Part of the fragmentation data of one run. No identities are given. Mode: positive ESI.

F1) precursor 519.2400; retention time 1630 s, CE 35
Product m/z            RelativeIntensity %
370.1219               25
371.2266               14
388.2436               14
409.9755               31
455.3032               12
456.1992               39
483.5380               60
484.2390               45
501.2819               100
502.2851               30

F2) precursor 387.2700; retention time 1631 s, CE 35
Product m/z            RelativeIntensity %
211.0870               7
228.2267               8
256.1964               23
257.2559               7
265.7904               33
274.2974               20
368.6959               10
369.4206               10
370.3882               35
377.8617               100

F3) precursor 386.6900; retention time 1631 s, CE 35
Product m/z            RelativeIntensity %
157.1071               7
211.1525               9
228.1517               10
239.0544               6
256.2164               32
257.2628               7
274.2395               32
368.6870               17
370.3944               48
377.7146               100

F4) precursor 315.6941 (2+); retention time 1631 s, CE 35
Product m/z            RelativeIntensity %
159.0015               14
186.9663               38
331.2140               4
444.3487               100
445.3393               17

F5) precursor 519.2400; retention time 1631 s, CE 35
Product m/z            RelativeIntensity %
370.1048               16
371.2012               10
388.0918               13
409.9121               16
456.2938               31
483.3159               44
484.2525               46
501.1277               100
502.2870               30
510.0657               8

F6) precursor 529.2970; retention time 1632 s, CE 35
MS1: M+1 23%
Product m/z            RelativeIntensity %
313.2921               5
331.1736               100
511.2228               25

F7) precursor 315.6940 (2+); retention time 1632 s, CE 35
Product m/z            RelativeIntensity %
159.0160               14
186.9534               37
331.3263               4
444.3492               100
445.3693               17

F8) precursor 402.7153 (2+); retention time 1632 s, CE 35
Product m/z            RelativeIntensity %
219.1282               17
246.9537               27
558.3528               100
657.4142               4

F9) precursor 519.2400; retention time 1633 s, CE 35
Product m/z            RelativeIntensity %
370.1082               23
371.0987               10
388.1342               13
409.9240               15
456.2775               36
483.3220               50
484.1902               52
501.1722               100
502.2369               26
509.8914               8

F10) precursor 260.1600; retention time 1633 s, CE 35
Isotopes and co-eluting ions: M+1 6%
Product m/z            RelativeIntensity %
242.1374               100
243.0770               93

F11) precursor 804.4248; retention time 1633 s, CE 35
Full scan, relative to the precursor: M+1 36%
Product m/z            RelativeIntensity %
244.2121               11
443.2804               27
533.3255               10
541.3809               11
543.3527               16
558.3928               100
561.3572               52
769.4474               11
786.4330               32
787.4811               12

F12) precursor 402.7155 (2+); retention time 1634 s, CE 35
Product m/z            RelativeIntensity %
219.1432               17
247.0840               26
558.3654               100
657.4423               5

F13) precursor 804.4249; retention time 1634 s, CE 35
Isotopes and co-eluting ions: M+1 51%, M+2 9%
Product m/z            RelativeIntensity %
443.3125               29
462.2920               18
533.3300               12
541.4486               11
543.2735               16
558.3458               100
561.3522               54
769.4935               11
786.4854               30
787.4941               10

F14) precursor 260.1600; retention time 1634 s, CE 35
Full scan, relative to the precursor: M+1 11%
Product m/z            RelativeIntensity %
242.1160               100
243.1035               89

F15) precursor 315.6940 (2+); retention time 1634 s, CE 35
Product m/z            RelativeIntensity %
159.0353               16
186.9999               41
331.3251               5
444.3484               100
445.3734               20

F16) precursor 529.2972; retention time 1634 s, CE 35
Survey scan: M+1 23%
Product m/z            RelativeIntensity %
313.2086               7
331.2616               100
511.2837               21
520.1430               3

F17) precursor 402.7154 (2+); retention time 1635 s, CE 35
Product m/z            RelativeIntensity %
219.0961               16
246.9993               31
393.7660               3
558.3410               100
559.4431               4
657.4624               4

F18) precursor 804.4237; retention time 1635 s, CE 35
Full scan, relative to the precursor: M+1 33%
Product m/z            RelativeIntensity %
244.2150               8
443.2727               28
462.2465               11
533.2499               8
543.3004               17
544.2799               8
558.3171               100
561.4000               55
769.4543               12
786.4688               24

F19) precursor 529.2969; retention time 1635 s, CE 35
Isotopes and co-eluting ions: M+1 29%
Product m/z            RelativeIntensity %
313.1597               4
331.2522               100
511.2424               24

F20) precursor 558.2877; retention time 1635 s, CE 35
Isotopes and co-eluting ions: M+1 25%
Product m/z            RelativeIntensity %
212.1502               3
358.1932               100
540.3753               5
541.3505               7

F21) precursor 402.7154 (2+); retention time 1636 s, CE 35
Product m/z            RelativeIntensity %
219.1076               21
247.0037               36
248.1061               4
393.9413               3
558.3588               100
559.3789               25
657.4724               4

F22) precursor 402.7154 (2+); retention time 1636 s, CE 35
Product m/z            RelativeIntensity %
219.0983               20
247.0269               39
248.1595               4
394.0199               3
558.4023               100
559.4284               26

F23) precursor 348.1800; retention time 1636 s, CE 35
Product m/z            RelativeIntensity %
149.9461               10
171.0738               14
189.0830               7
199.0777               51
217.0044               100
247.0677               34
249.2349               5
304.2058               9
330.2294               31

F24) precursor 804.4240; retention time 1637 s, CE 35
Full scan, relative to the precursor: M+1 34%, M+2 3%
Product m/z            RelativeIntensity %
443.3049               21
462.1927               13
541.3793               13
544.3232               13
558.3452               100
559.4229               31
561.2514               45
562.2584               16
786.4761               18
787.4343               16

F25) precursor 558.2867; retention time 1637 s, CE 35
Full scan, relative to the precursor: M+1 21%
Product m/z            RelativeIntensity %
358.1832               100
539.5703               3
540.4238               5
541.4458               7

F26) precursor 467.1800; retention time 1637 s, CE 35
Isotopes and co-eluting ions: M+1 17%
Product m/z            RelativeIntensity %
205.0646               8
263.0239               13
284.1687               4
293.1191               4
302.1193               12
320.2062               52
403.1484               20
431.1524               46
449.1859               100
458.2685               6

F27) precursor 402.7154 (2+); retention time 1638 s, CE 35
Product m/z            RelativeIntensity %
219.0897               20
247.0023               31
248.1101               4
558.3412               100
559.3466               24
657.4813               4

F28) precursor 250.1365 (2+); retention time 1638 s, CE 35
Product m/z            RelativeIntensity %
120.0105               5
156.0315               7
219.1008               100
235.1046               95
300.2498               4
352.2562               10

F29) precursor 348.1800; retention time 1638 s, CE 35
Product m/z            RelativeIntensity %
132.9158               3
149.9826               9
171.0466               13
189.0945               8
199.0948               46
217.0522               100
247.0740               33
249.2085               4
304.2378               9
330.1295               27

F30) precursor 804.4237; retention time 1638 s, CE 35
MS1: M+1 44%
Product m/z            RelativeIntensity %
443.3018               28
462.1633               13
541.3546               12
543.4149               12
558.3246               100
559.4321               34
561.2755               49
562.3248               17
786.5001               26
787.4808               22

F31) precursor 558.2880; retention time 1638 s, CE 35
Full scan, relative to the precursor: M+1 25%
Product m/z            RelativeIntensity %
340.2912               4
341.2324               3
358.2573               100
427.3396               5
539.4742               4
540.3891               8
541.3466               12

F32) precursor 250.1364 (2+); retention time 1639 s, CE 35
Product m/z            RelativeIntensity %
120.0493               5
156.0485               8
219.0977               100
220.1292               4
235.1984               94
352.2253               13

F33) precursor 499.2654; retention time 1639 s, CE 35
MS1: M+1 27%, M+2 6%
Product m/z            RelativeIntensity %
235.0807               47
253.0941               100
313.1543               4
391.9297               4
481.3330               8
489.7544               3
490.5952               3

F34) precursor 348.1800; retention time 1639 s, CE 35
Product m/z            RelativeIntensity %
149.9747               8
171.0419               11
189.0753               5
199.0068               44
216.9538               100
247.0932               32
249.2304               3
304.1028               6
330.2597               24

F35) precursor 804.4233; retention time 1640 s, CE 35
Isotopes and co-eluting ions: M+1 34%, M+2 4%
Product m/z            RelativeIntensity %
443.3354               33
462.3506               16
543.1097               12
544.2126               11
558.3250               100
559.3955               24
561.2932               43
769.4871               10
786.4851               26
787.4835               22

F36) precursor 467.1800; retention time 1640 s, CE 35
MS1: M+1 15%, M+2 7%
Product m/z            RelativeIntensity %
205.0811               13
263.1135               10
302.0701               16
320.0897               44
403.1260               25
421.3224               5
431.1628               39
449.1288               100
457.2943               6
458.0438               11

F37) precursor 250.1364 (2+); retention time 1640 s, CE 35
Product m/z            RelativeIntensity %
120.0147               4
156.0683               7
219.1639               100
235.1008               92
352.2782               11

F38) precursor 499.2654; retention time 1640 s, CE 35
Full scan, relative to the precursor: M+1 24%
Product m/z            RelativeIntensity %
235.1188               55
253.1192               100
481.2950               8

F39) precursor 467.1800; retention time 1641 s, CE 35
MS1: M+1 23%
Product m/z            RelativeIntensity %
205.0928               12
235.0914               4
263.1851               8
286.2261               6
302.1754               14
320.1136               50
403.2469               20
431.1981               46
449.1585               100
458.4302               5

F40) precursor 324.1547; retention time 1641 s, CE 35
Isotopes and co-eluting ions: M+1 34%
Product m/z            RelativeIntensity %
219.0208               42
235.0409               11
268.2387               38
300.7065               3
306.1978               100
314.9611               12

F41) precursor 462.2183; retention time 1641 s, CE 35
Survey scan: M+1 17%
Product m/z            RelativeIntensity %
159.0431               14
230.9964               13
249.0102               19
313.0858               19
331.1450               96
334.2402               18
342.1235               13
426.1508               26
443.3996               56
444.2527               100

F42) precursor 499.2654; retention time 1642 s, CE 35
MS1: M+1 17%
Product m/z            RelativeIntensity %
235.0892               55
253.1058               100
481.2505               6
490.6667               3

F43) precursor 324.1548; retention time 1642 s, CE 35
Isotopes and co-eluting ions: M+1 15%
Product m/z            RelativeIntensity %
218.9669               42
235.0589               5
268.2131               31
306.1400               100
315.0873               7
318.1676               4

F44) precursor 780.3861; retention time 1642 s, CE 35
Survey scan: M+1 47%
Product m/z            RelativeIntensity %
332.1945               4
419.2961               4
437.2603               100
536.4548               4
554.3752               6
675.4303               9
726.4135               4
744.3924               11
761.9103               7
762.5406               32

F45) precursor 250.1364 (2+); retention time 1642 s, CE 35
Product m/z            RelativeIntensity %
119.9664               4
156.0148               7
219.1264               100
220.0959               12
235.1138               93
236.1897               11
352.2669               11

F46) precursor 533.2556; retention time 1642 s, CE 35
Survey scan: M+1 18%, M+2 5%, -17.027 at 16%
Product m/z            RelativeIntensity %
315.1849               11
316.2195               10
334.1858               9
367.0067               6
384.1746               28
402.1987               51
405.2463               10
479.2888               6
497.2213               9
515.2579               100

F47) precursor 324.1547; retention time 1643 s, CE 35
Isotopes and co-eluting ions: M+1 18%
Product m/z            RelativeIntensity %
212.1465               3
219.1334               8
235.2084               4
268.1363               100
300.7307               7
306.2221               12
308.3387               4
314.8063               19
317.9635               6

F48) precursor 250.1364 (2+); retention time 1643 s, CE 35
Product m/z            RelativeIntensity %
120.0793               3
156.0155               7
219.0725               100
220.0323               12
235.1013               100
236.1808               10
352.2717               9

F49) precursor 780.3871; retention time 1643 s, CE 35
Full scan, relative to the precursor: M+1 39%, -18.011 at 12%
Product m/z            RelativeIntensity %
243.0930               5
332.2734               3
419.2441               6
437.2556               100
536.2922               6
554.2725               8
675.4437               11
744.4115               8
762.3864               41

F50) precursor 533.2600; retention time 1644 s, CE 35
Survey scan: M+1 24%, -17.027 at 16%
Product m/z            RelativeIntensity %
315.1467               12
316.1371               8
334.0792               13
367.1400               5
384.0869               32
402.2490               50
405.2285               10
497.2762               9
515.2672               100
524.2206               6

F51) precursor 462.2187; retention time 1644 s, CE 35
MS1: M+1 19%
Product m/z            RelativeIntensity %
158.9867               18
249.0707               9
313.2022               16
318.0659               9
331.2213               76
334.1866               14
426.3419               17
443.2746               36
444.2873               100
453.2644               11

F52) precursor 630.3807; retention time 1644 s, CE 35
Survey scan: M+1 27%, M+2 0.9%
Product m/z            RelativeIntensity %
226.2186               14
244.1570               55
331.2720               48
369.2118               6
387.1754               14
426.3494               20
444.4200               36
594.4465               5
600.4670               18
612.4581               100

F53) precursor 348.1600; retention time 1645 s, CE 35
Product m/z            RelativeIntensity %
149.9910               7
170.9949               7
189.0225               6
199.0814               31
217.0596               100
247.1868               19
304.0835               6
330.0973               27
338.9339               3

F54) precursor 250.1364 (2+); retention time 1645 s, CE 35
Product m/z            RelativeIntensity %
119.9361               3
156.0883               6
219.0654               100
220.0986               12
235.0939               89
236.2078               8
352.2858               9

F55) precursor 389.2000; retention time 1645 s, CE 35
Product m/z            RelativeIntensity %
132.0962               3
240.1248               4
257.1886               4
258.0825               5
275.3320               3
354.0991               4
371.2096               100
372.1583               38

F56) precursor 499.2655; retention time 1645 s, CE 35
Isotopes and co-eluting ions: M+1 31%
Product m/z            RelativeIntensity %
235.1590               54
236.2363               10
253.1175               100
254.1082               23
481.2005               4
482.3456               4

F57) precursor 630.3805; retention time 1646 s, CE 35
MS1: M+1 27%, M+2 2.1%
Product m/z            RelativeIntensity %
226.1608               16
244.1553               53
313.2547               7
331.2292               65
369.2112               7
387.2363               10
426.3077               22
444.4417               36
600.5301               16
612.4534               100

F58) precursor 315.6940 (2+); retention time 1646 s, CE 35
Product m/z            RelativeIntensity %
159.0948               15
187.0388               35
306.5775               3
331.2314               4
444.3391               100

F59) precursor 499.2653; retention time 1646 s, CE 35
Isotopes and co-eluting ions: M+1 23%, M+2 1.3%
Product m/z            RelativeIntensity %
156.0638               3
235.1283               57
236.1865               12
253.1081               100
254.1411               26
481.3323               4
482.3365               5

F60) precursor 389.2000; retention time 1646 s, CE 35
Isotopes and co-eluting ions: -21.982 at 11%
Product m/z            RelativeIntensity %
132.0404               3
240.0357               4
258.1089               4
275.2511               3
353.2947               3
366.6975               5
371.1773               100
372.1391               33

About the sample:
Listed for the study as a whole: food metagenome, blank sample
Instrument: LTQ-FT (Thermo Fisher Scientific)
Sample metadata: organism: food metagenome; food: Natto
Title: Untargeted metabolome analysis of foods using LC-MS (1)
